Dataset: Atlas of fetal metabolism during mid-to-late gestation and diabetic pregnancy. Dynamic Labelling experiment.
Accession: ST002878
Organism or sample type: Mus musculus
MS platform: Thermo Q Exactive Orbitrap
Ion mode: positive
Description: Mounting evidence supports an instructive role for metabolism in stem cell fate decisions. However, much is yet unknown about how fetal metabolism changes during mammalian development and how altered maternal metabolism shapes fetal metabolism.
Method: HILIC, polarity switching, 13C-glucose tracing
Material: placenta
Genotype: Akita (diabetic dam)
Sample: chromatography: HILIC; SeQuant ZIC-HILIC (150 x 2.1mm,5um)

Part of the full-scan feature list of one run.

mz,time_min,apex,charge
255.2306,23.06,1.6e4,-
233.1890,23.06,1.5e4,-
121.1011,23.06,1.5e4,-
213.1841,23.06,1.5e4,-
183.1374,23.06,1.4e4,-
151.1113,23.06,1.4e4,-
121.9660,23.06,1.4e4,-
179.9898,23.06,1.4e4,-
152.1066,23.06,1.3e4,-
195.1374,23.06,1.3e4,-
135.1164,23.06,1.2e4,-
243.1483,23.06,1.2e4,-
141.0906,23.06,1.2e4,-
139.1114,23.06,1.2e4,-
191.1636,23.06,1.1e4,-
209.1531,23.06,1.1e4,-
178.9557,23.06,1.1e4,-
81.0702,23.06,1.1e4,-
133.1007,23.06,1.1e4,-
169.1218,23.06,1.0e4,-
137.1320,23.06,1.0e4,-
254.1739,23.06,9.7e3,-
223.1684,23.06,9.2e3,-
105.0336,23.06,9.1e3,-
181.1217,23.06,8.8e3,-
171.1010,23.06,8.8e3,-
167.1062,23.06,8.8e3,-
186.1483,23.06,8.6e3,-
103.9557,23.06,8.6e3,-
93.0701,23.06,8.5e3,-
117.0909,23.06,8.4e3,-
251.1996,23.06,8.1e3,-
182.1171,23.06,7.2e3,-
113.0960,23.06,6.6e3,-
207.1738,23.06,6.2e3,-
191.1788,23.06,6.2e3,-
184.1327,23.06,5.9e3,-
123.9642,23.06,5.9e3,-
99.0806,23.06,5.4e3,-
238.1792,23.11,7.4e4,-
360.3220,23.11,6.8e4,-
228.2313,23.11,5.4e4,-
95.0857,23.11,5.4e4,-
180.9634,23.11,5.3e4,-
200.2003,23.11,4.4e4,-
100.0758,23.11,4.1e4,-
280.2624,23.11,3.3e4,-
172.1690,23.11,3.1e4,-
336.3248,23.11,2.9e4,-
210.1846,23.11,2.9e4,-
125.0709,23.11,2.7e4,-
186.1847,23.11,2.6e4,-
327.0767,23.11,2.5e4,-
196.1691,23.11,2.3e4,-
156.1378,23.11,2.3e4,-
144.1379,23.11,2.2e4,-
198.1846,23.11,1.9e4,-
197.1278,23.11,1.5e4,-
220.1688,23.11,1.5e4,-
168.1378,23.11,1.4e4,-
273.1841,23.11,1.4e4,-
222.1845,23.11,1.4e4,-
154.1222,23.11,1.3e4,-
162.9529,23.11,1.2e4,-
209.0591,23.11,1.2e4,-
206.9426,23.11,1.1e4,-
151.0862,23.11,1.1e4,-
112.0758,23.11,1.1e4,-
180.1014,23.11,1.0e4,-
178.1221,23.11,8.4e3,-
227.2109,23.11,8.1e3,-
105.0700,23.11,7.1e3,-
225.1955,23.11,6.6e3,-
138.0909,23.11,5.8e3,-
95.0606,23.17,6.9e4,-
90.0916,23.17,4.4e4,-
122.0962,23.17,4.1e4,-
169.1330,23.17,1.6e4,-
166.1222,23.17,9.8e3,-
136.1117,23.17,5.6e3,-
128.9490,23.23,3.5e4,-
295.0693,23.23,2.8e4,-
97.0762,23.23,3.6e3,-
128.9482,23.28,3.6e4,-
216.0657,23.28,3.1e4,-
313.3199,23.28,1.5e4,-
158.0959,23.28,1.4e4,-
361.1445,23.28,3.8e3,-
246.2418,23.34,5.6e4,1
680.4776,23.34,5.4e4,1
274.2729,23.34,4.5e4,-
203.1829,23.34,1.8e4,-
685.4326,23.34,1.8e4,1
341.3511,23.34,1.4e4,-
369.3823,23.34,1.3e4,-
122.0600,23.34,9.5e3,-
128.9626,23.34,6.3e3,-
409.1420,23.34,5.9e3,-
188.1752,23.34,3.3e3,-
218.2107,23.40,2.3e4,-
